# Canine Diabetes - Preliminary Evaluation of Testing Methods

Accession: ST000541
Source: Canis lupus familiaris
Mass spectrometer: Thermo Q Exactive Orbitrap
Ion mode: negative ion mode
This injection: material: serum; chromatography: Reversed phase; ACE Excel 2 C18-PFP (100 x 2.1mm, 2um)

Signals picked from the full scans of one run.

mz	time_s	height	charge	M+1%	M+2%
350.9514	72	7.3e4	-	-	-
148.0251	72	6.5e4	-	-	-
217.0120	72	6.4e4	-	-	-
247.0305	72	3.7e4	-	-	-
152.9946	72	3.6e4	-	-	-
117.0193	73	4.6e5	-	-	-
307.0345	73	4.5e5	-	-	-
208.9736	73	2.6e5	-	-	-
148.9800	73	2.6e5	-	-	-
203.0141	73	2.5e5	-	-	-
232.9389	73	2.2e5	-	-	-
125.0011	73	2.2e5	-	-	-
188.9490	73	2.2e5	-	-	-
269.0879	73	2.1e5	-	-	-
269.0254	73	1.8e5	-	-	-
115.0036	73	1.6e5	-	-	-
330.9957	73	1.5e5	-	-	-
115.0205	73	1.5e5	-	-	-
278.9805	73	1.2e5	-	-	-
258.0956	73	1.2e5	-	-	-
144.0301	73	9.8e4	-	-	-
268.9777	73	9.2e4	-	-	-
313.0518	73	8.6e4	-	-	-
208.9831	73	8.5e4	-	-	-
112.0040	73	7.6e4	-	-	-
240.9828	73	6.8e4	-	-	-
231.9671	73	4.5e4	-	-	-
216.9663	73	4.3e4	-	-	-
179.0199	73	3.5e4	-	-	-
71.0132	74	4.0e5	-	-	-
224.0233	74	3.9e5	-	-	-
244.9911	74	3.5e5	-	-	-
88.0401	74	3.5e5	-	-	-
221.0778	74	3.0e5	-	-	-
264.9654	74	2.3e5	-	-	-
253.0937	74	2.0e5	-	-	-
221.0120	74	1.9e5	-	-	-
220.9757	74	1.3e5	-	-	-
147.0299	74	1.1e5	-	-	-
126.9980	74	8.7e4	-	-	-
185.0122	74	3.4e4	-	-	-
278.1244	74	2.4e5	-	-	-
217.0828	74	2.2e5	-	-	-
210.0882	74	1.9e5	-	-	-
188.0558	74	1.5e5	-	-	-
100.9877	74	1.5e5	-	-	-
309.0758	74	1.1e5	-	-	-
173.0091	74	8.7e4	-	-	-
202.9781	74	8.5e4	-	-	-
176.0561	74	8.3e4	-	-	-
267.0720	74	6.6e4	-	-	-
145.0142	75	2.0e5	-	-	-
178.9202	75	6.4e4	-	-	-
231.9554	75	4.8e4	-	-	-
210.9502	75	3.8e4	-	-	-
252.9809	75	3.6e4	-	-	-
218.9820	76	4.3e5	-	-	-
324.0934	76	1.9e5	-	-	-
180.0500	76	8.9e4	-	-	-
152.0022	76	8.0e4	-	-	-
286.9695	76	5.3e4	-	-	-
196.9567	76	4.8e4	-	-	-
127.9988	76	3.7e4	-	-	-
312.9798	76	3.4e4	-	-	-
247.0568	77	2.9e5	1	7	-
165.0226	77	2.8e5	-	-	-
89.0097	77	1.7e5	-	-	-
85.0404	77	4.0e4	-	-	-
277.0674	78	2.3e5	-	-	-
299.0495	78	1.0e5	-	-	-
197.8079	78	1.3e5	-	-	-
195.8109	78	1.1e5	-	-	-
199.8049	78	6.8e4	-	-	-
255.8222	78	6.7e4	-	-	-
217.1192	79	3.1e5	1	12	-
100.9879	79	1.1e5	-	-	-
257.8190	79	6.5e4	-	-	-
303.0832	79	6.0e4	-	-	-
180.8997	79	5.5e4	-	-	-
347.0729	79	5.3e4	-	-	-
129.0306	79	4.8e4	-	-	-
158.8467	79	3.8e4	-	-	-
192.0335	80	2.9e5	-	-	-
146.0459	80	2.7e5	-	-	-
246.0415	80	1.2e5	-	-	-
157.0366	80	9.1e4	-	-	-
290.0318	80	6.1e4	-	-	-
155.0211	80	5.7e4	-	-	-
114.0310	80	4.1e4	-	-	-
308.0123	80	4.0e4	-	-	-
201.0265	80	3.5e4	-	-	-
221.0301	81	1.1e5	-	-	-
184.0364	81	5.6e4	-	-	-
141.0306	81	4.8e4	-	-	-
180.0337	82	7.6e4	-	-	-
351.0568	82	7.1e4	-	-	-
145.0254	82	5.0e4	-	-	-
164.9567	82	4.4e4	-	-	-
130.0510	82	3.4e4	-	-	-
291.0833	82	3.9e5	1	12	-
